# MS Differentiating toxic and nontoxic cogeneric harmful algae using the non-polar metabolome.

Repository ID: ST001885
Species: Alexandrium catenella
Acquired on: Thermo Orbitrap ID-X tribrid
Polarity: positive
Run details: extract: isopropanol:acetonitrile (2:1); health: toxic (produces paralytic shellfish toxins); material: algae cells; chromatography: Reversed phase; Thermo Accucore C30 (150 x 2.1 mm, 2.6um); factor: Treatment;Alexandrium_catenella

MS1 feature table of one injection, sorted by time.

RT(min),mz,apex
5.52,638.514,1.3e6
5.52,910.677,1.0e6
5.53,980.755,1.6e6
5.53,615.438,1.1e6
5.53,994.771,9.0e5
5.54,938.708,1.0e6
5.54,437.345,3.9e5
5.55,478.498,5.7e5
5.55,915.632,4.6e5
5.60,942.739,5.0e5
5.62,436.342,1.5e6
5.63,563.465,7.0e5
5.63,948.729,5.5e5
5.63,836.640,3.9e5
5.64,1129.956,9.3e5
5.64,808.609,6.3e5
5.64,527.570,4.6e5
5.65,930.679,8.3e5
5.65,657.468,7.2e5
5.65,852.692,3.9e5
5.66,549.488,1.5e6
5.66,871.786,7.2e5
5.66,503.491,6.3e5
5.66,834.625,5.0e5
5.66,940.724,4.1e5
5.67,1018.713,1.7e6
5.67,1151.016,7.2e5
5.67,1048.000,7.1e5
5.67,1069.982,6.0e5
5.67,902.687,5.7e5
5.67,612.556,4.9e5
5.67,930.718,4.0e5
5.68,605.454,4.3e5
5.69,1042.792,1.4e6
5.69,994.713,9.7e5
5.69,1134.854,8.9e5
5.70,526.567,1.3e6
5.70,962.011,9.2e5
5.70,892.666,7.8e5
5.70,554.598,4.4e5
5.70,948.671,4.2e5
5.71,1064.707,2.0e6
5.71,507.525,1.5e6
5.71,710.572,1.4e6
5.71,594.630,9.5e5
5.71,720.578,4.8e5
5.71,1114.849,4.4e5
5.71,1022.744,4.2e5
5.71,897.622,3.9e5
5.71,1162.886,3.9e5
5.72,988.724,8.3e5
5.72,1058.802,7.1e5
5.72,608.645,5.2e5
5.72,928.724,4.3e5
5.73,1072.817,5.1e5
5.73,1016.755,5.0e5
5.74,1420.049,8.5e5
5.74,876.671,4.4e5
5.75,788.625,1.3e6
5.75,849.517,1.0e6
5.75,660.556,8.4e5
5.75,848.640,6.6e5
5.75,964.666,5.5e5
5.75,771.533,7.7e5
5.75,982.771,6.0e5
5.75,912.693,4.6e5
5.75,1043.670,4.5e5
5.76,766.577,4.2e6
5.76,961.530,3.1e6
5.76,1878.088,1.6e6
5.76,794.609,8.8e5
5.76,1030.521,3.8e5
5.77,1046.744,7.3e5
5.77,1029.654,5.0e5
5.77,996.786,3.9e5
5.78,814.641,1.5e6
5.78,900.672,7.1e5
5.79,1038.739,3.9e6
5.79,1122.833,3.1e6
5.79,920.698,1.1e6
5.79,686.572,9.9e5
5.80,1108.817,4.2e6
5.80,1066.771,2.4e6
5.80,1023.669,5.6e5
5.81,1043.695,9.2e5
5.81,928.703,4.8e5
5.83,978.776,4.6e5
5.86,826.598,5.5e5
5.87,610.541,1.4e6
5.87,615.496,6.5e5
5.87,984.606,6.2e5
5.87,507.525,4.1e5
5.89,734.593,5.4e5
5.89,974.539,4.5e5
5.89,762.624,4.0e5
5.93,636.556,5.1e5
5.96,413.266,8.5e5
5.96,1056.808,3.9e5
5.98,814.619,4.4e5
5.99,958.771,1.1e6
5.99,972.786,7.3e5
5.99,916.724,5.8e5
5.99,888.693,5.6e5
6.02,1070.823,3.9e5
6.04,1110.854,4.0e5
6.05,1084.839,2.8e6
6.07,965.719,5.7e5
6.07,996.786,4.1e5
6.08,966.739,4.1e6
6.08,892.666,2.5e6
6.08,943.663,2.0e6
6.08,897.622,1.3e6
6.08,921.701,9.9e5
6.08,994.771,3.9e5
6.09,982.771,5.0e5
6.11,898.625,7.6e5
6.11,1002.776,4.7e5
6.11,962.745,3.9e5
6.14,568.566,6.5e5
6.15,766.577,6.6e5
6.16,946.713,3.2e6
6.16,988.760,8.0e5
6.17,923.637,2.4e6
6.17,1268.949,4.1e5
6.18,1054.684,4.0e6
6.18,666.687,3.2e6
6.18,1404.913,1.1e6
6.18,852.614,5.2e5
6.19,565.567,3.7e6
6.19,652.672,3.2e6
6.19,1068.700,2.9e6
6.19,966.572,1.5e6
6.19,610.625,1.2e6
6.19,905.706,4.4e5
6.20,970.580,9.7e5
6.20,989.561,6.8e5
6.20,907.522,5.1e5
6.21,930.718,8.9e5
6.21,894.682,6.9e5
6.21,830.687,6.1e5
6.21,980.755,4.9e5
6.22,876.671,8.4e5
6.22,907.643,7.1e5
6.22,1075.779,4.7e5
6.22,636.556,4.1e5
6.22,957.679,4.0e5
6.23,920.698,2.0e6
6.23,952.724,6.2e5
6.23,760.609,5.7e5
6.24,1051.700,5.1e5
6.24,837.517,4.1e5
6.25,1046.744,1.3e6
6.25,978.739,5.3e5
6.25,1006.771,5.0e5
6.26,1066.722,2.0e6
6.27,793.578,4.4e5
6.28,881.627,4.6e5
6.28,906.680,4.5e5
6.29,554.551,5.8e5
6.30,1074.776,5.4e5
6.30,875.659,4.2e5
6.31,925.488,4.9e5
6.32,943.498,1.4e6
6.32,959.493,8.7e5
6.32,944.734,4.6e5
6.33,908.755,3.8e6
6.33,866.708,2.1e6
6.33,686.572,1.3e6
6.33,948.729,1.2e6
6.33,900.671,1.2e6
6.33,928.703,9.6e5
6.33,1110.854,7.2e5
6.33,874.656,6.3e5
6.33,905.627,5.7e5
6.33,914.708,5.3e5
6.33,880.703,4.0e5
6.34,838.677,2.5e6
6.34,922.771,2.4e6
6.34,972.729,1.0e6
6.34,843.632,8.6e5
6.34,970.749,8.4e5
6.34,940.723,7.1e5
6.34,925.653,6.2e5
6.34,774.625,5.6e5
6.34,984.786,5.3e5
6.34,1000.760,4.3e5
6.34,977.684,3.9e5
6.34,900.729,1.2e6
6.34,1571.052,7.7e5
6.35,966.739,1.4e6
6.35,844.703,5.1e5
6.35,1096.839,4.4e5
6.36,1008.786,2.4e6
6.36,938.708,2.0e6
6.36,1022.802,1.6e6
6.36,480.514,1.1e6
6.36,943.663,6.7e5
6.37,992.755,1.5e6
6.37,969.679,6.9e5
6.38,1034.802,3.3e6
